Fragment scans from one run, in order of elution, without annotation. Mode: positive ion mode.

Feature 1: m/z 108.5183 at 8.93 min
72.9360=121 86.0083=106 87.0037=999 90.9490=337 93.0590=110 96.0094=400 97.0102=603 99.0811=90 99.9502=137 106.0143=298

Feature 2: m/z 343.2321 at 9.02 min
82.9450=52 98.9778=62 169.0903=70 186.1373=64 230.2590=55 299.1012=53 325.2808=55 341.1535=67 341.2736=59 343.2278=999

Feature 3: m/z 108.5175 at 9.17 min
57.9356=504 72.9357=277 79.9314=351 81.9424=203 87.0041=999 90.9482=400 96.0095=519 97.0101=559 99.9463=282 106.0151=272

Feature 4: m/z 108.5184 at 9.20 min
57.9358=170 87.0050=999 88.0256=166 88.9530=170 90.9479=288 91.0588=227 96.0098=559 97.0108=388 99.9469=179 106.0147=685

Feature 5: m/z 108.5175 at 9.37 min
55.9368=396 57.9350=563 87.0040=999 89.9390=254 90.9464=484 92.9564=278 97.0089=785 99.9471=278 102.9576=357 106.0133=428

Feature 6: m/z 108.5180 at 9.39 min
57.9339=117 87.0044=999 88.0044=165 90.9481=380 93.9579=179 95.0112=106 96.0092=279 97.0095=452 99.9458=89 106.0152=243

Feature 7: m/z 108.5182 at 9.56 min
57.9353=222 72.9374=169 87.0049=999 88.0051=129 90.9478=124 95.9847=138 96.0091=484 97.0099=946 98.9640=120 106.0159=213

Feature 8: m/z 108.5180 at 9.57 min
55.9342=223 57.9355=208 87.0038=999 88.9527=108 90.9472=216 93.9564=137 96.0095=277 97.0093=826 97.0295=101 106.0151=586

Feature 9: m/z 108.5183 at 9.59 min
72.9373=233 83.9359=91 87.0042=999 90.9469=187 92.9881=181 93.9564=99 95.0108=151 96.0100=365 97.0104=579 106.0149=236

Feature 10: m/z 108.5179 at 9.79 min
55.9353=188 72.9371=212 87.0042=999 90.9476=294 92.9477=151 96.0118=404 97.0094=832 99.0127=118 99.9483=232 106.0150=277

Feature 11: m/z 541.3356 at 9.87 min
104.1086=40 136.1224=48 186.0197=37 248.1255=41 277.2273=32 327.8444=56 335.2023=56 358.3148=53 373.1804=49 541.3334=999

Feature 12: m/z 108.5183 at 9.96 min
57.9349=294 87.0048=663 88.0058=140 90.9466=173 94.0175=168 96.0108=458 97.0097=999 99.9460=159 99.9511=126 106.0148=369

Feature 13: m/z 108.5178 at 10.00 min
53.9379=163 55.9350=303 57.9346=264 81.9386=178 87.0041=999 90.9469=418 96.0095=476 97.0099=697 99.9497=187 106.0154=341

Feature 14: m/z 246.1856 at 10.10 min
120.0801=48 148.1211=29 154.0749=31 216.1432=131 217.1410=39 221.1049=29 230.1543=644 231.1639=221 232.1640=28 246.1855=999

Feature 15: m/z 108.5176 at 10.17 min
55.9341=167 57.9340=134 72.9373=153 87.0042=999 88.0046=142 90.9481=236 96.0096=261 97.0099=628 106.0170=291 106.9648=127

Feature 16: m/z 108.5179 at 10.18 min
72.9368=261 87.0041=999 88.0076=100 89.0024=213 90.9488=321 93.9556=100 96.0096=293 97.0090=714 97.0290=84 106.0150=201

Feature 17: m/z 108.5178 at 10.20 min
74.9979=149 78.0009=149 87.0039=846 88.0247=190 90.9483=237 92.9871=121 96.0104=214 97.0093=999 98.0165=130 106.0157=641

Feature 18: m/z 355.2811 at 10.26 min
83.0887=78 109.1023=79 179.0121=82 263.2563=106 308.9141=68 319.2966=93 319.3076=94 332.9557=88 338.3438=73 355.2823=999

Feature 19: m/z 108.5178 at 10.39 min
79.0594=528 86.0080=393 87.0039=999 90.9467=278 96.0092=507 97.0098=942 99.9489=207 105.0032=221 106.0150=293 107.0123=200

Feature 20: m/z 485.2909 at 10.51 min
259.1813=24 276.9624=26 284.1998=36 338.1870=23 346.2223=23 348.2555=33 403.1078=28 414.7013=28 423.3475=23 485.2888=999

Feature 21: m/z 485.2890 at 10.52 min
203.1483=26 236.9993=31 283.1803=37 300.0473=42 329.2167=28 403.2088=45 459.4588=26 483.2715=71 483.2954=26 485.2887=999

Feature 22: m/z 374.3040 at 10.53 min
106.0730=77 173.1178=40 194.9872=44 198.0964=44 204.0718=40 209.1190=57 218.1109=65 219.0384=55 342.1769=69 374.3060=999

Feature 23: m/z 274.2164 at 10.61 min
167.0741=45 180.0797=126 181.0865=52 232.1680=61 235.1396=33 244.1710=99 258.1852=413 259.1920=234 260.1919=36 274.2174=999

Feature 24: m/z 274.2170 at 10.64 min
93.0694=28 167.0744=32 180.0811=84 181.0859=49 232.1715=29 244.1699=81 258.1848=296 259.1909=188 260.1957=47 274.2172=999

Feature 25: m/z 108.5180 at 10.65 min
55.9376=355 57.9339=123 72.9361=391 87.0045=905 90.9488=174 93.9579=319 96.0128=348 97.0095=999 99.9476=159 106.0132=130

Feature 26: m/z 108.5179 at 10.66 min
55.9336=78 71.9388=102 84.0034=136 87.0040=999 90.9468=129 96.0095=146 97.0096=601 99.9469=143 102.9555=88 106.0151=211

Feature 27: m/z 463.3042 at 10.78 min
200.1902=8 231.0671=9 275.9059=9 302.2918=7 311.7955=12 385.2920=14 412.3759=10 416.1579=9 461.3058=15 463.3042=999

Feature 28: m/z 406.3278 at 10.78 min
195.1233=171 358.3046=581 358.3235=259 359.3192=162 360.3205=876 360.3306=999 361.3250=287 361.3362=404 404.3144=689 404.3352=595

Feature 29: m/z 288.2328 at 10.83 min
180.0812=90 181.0868=32 230.1537=33 244.1697=29 258.1833=56 258.1952=43 259.1942=27 272.2017=153 273.2095=125 288.2321=999

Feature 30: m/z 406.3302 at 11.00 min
360.3237=567 361.3271=123 362.3299=13 406.3287=999

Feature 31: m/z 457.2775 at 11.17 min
119.0883=59 203.1508=73 303.8358=57 309.2749=49 312.1618=94 312.8893=82 329.2792=49 412.2870=57 457.2732=999 457.2820=917

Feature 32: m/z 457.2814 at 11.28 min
71.0904=59 173.1380=46 204.8010=56 211.0964=34 250.1898=42 313.1653=51 366.3370=61 396.1949=46 433.4786=41 457.2766=999

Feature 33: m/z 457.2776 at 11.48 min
89.0618=48 172.0344=64 177.0165=76 188.0521=41 239.0746=53 271.1393=37 307.1542=46 335.2144=38 339.3105=37 457.2835=999

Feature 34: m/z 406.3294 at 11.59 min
195.1260=69 231.2129=41 257.3223=50 264.1606=42 360.3223=303 360.3322=361 361.3332=81 361.3481=57 361.6698=45 406.3267=999

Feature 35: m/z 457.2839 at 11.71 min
132.0921=392 165.1317=357 171.0637=357 182.9812=339 225.1119=518 259.2449=375 301.9488=999 313.1541=357 313.1754=339 439.2744=518

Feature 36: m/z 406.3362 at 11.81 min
155.0738=79 179.0735=101 195.1252=77 197.2010=118 301.0621=83 331.1765=145 360.3299=541 361.3247=175 361.3381=230 406.3369=999

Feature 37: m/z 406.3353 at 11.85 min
133.0882=112 139.0425=162 179.1167=58 295.0837=135 360.3275=618 361.3153=81 361.3295=162 396.1463=74 396.1713=63 406.3357=999

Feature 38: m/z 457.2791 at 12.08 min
109.0994=24 173.0985=25 179.0454=17 236.1615=35 283.2662=46 283.7172=20 372.8618=21 413.2412=30 413.2820=15 457.2790=999

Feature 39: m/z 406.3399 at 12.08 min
95.0892=261 114.0357=207 195.1204=387 242.8572=297 336.2323=207 355.1802=261 360.3174=999 360.3301=837 361.3291=495 362.3375=288

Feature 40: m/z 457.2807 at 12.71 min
93.0534=28 125.0215=9 146.1296=59 161.0813=10 292.0936=10 313.1632=42 331.4113=22 357.2260=13 413.2342=17 457.2768=999

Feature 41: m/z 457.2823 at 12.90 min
313.1585=12 314.1609=24 317.1967=57 317.2162=12 317.2332=7 408.1157=14 455.2594=23 457.2780=999

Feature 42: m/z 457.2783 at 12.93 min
67.0701=9 190.9629=21 191.1677=47 209.9756=38 240.8757=14 313.1578=36 314.1784=11 329.9032=13 369.2383=11 457.2754=999

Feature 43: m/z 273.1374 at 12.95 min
154.0628=158 156.0836=184 167.0725=598 168.0882=142 180.0805=999 181.0857=333 182.0934=149 271.1408=175 271.1871=213 273.1365=466

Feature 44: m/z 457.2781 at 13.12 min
89.0607=11 245.0822=11 291.0609=38 313.1492=39 313.1687=59 392.0370=19 414.7023=12 450.4090=36 452.4637=20 457.2777=999

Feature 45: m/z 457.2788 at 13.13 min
87.0455=13 89.0592=10 124.0866=17 137.0983=17 205.1117=29 210.0030=9 301.8665=9 313.1637=14 367.2424=20 457.2782=999

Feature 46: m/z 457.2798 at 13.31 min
89.0620=16 208.9169=13 286.2673=12 313.1694=27 315.1591=12 362.1710=12 428.1780=20 442.8157=44 457.2790=999

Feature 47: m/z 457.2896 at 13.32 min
137.0558=947 313.1570=999 314.1747=473 347.7500=631 360.9129=684 368.0568=789 402.2887=473 428.0383=947

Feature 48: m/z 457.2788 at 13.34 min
141.0853=20 147.0810=20 149.0954=86 186.0223=20 313.1559=77 313.1665=53 313.1891=62 314.1639=22 349.1902=27 457.2769=999

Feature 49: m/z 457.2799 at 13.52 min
111.0458=31 202.9941=15 256.9202=21 314.1712=37 390.2535=60 424.8532=16 451.1748=29 455.4071=33 457.2860=999

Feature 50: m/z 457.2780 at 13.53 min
51.9221=12 62.9027=13 223.0005=17 235.1746=15 287.0887=13 313.1526=39 438.7052=13 457.2793=999

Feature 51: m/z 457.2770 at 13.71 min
115.0867=13 147.9991=12 185.1104=17 273.1473=12 313.1721=23 314.1695=16 369.2320=15 412.9492=12 453.2548=39 457.2749=999

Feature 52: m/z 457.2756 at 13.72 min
107.0864=18 148.8807=15 217.2650=15 313.1736=29 451.0757=13 457.2754=999

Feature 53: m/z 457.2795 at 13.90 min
70.0341=243 89.0604=567 185.1509=243 224.8955=837 313.1613=324 313.1718=432 314.1628=648 323.1290=999 393.2106=270 396.2030=486

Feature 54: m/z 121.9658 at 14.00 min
65.0373=500 77.0352=529 91.0560=705 94.0677=676 95.0465=470 95.0853=500 105.0714=558 106.0682=411 108.0557=441 121.9670=999

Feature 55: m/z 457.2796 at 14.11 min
72.9401=21 89.0614=73 157.0849=17 224.1189=23 247.8674=16 269.8066=16 297.0378=17 447.3192=16 457.2791=999

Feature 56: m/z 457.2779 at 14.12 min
133.0806=38 163.0743=40 313.1663=38 314.1691=21 401.2094=24 442.4403=28 457.2813=999

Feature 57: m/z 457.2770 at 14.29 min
90.0670=45 125.0172=18 209.9870=18 242.8962=18 314.1650=21 369.2180=72 421.9715=23 433.1887=16 440.3805=16 457.2803=999

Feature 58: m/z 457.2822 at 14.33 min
68.9232=18 212.0269=20 215.9306=28 313.1516=18 313.1669=18 315.1634=18 377.7005=37 455.1290=51 457.2772=999

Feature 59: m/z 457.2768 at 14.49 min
89.0616=999 236.7541=476 267.2841=476 313.1695=571 382.9298=428 440.6671=428

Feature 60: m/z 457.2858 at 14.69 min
89.0599=264 209.0531=170 313.1599=170 321.0811=170 447.9499=999

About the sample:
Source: Dictyotales
Mass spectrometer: UHPLC-ESI-MS qTof
Preparation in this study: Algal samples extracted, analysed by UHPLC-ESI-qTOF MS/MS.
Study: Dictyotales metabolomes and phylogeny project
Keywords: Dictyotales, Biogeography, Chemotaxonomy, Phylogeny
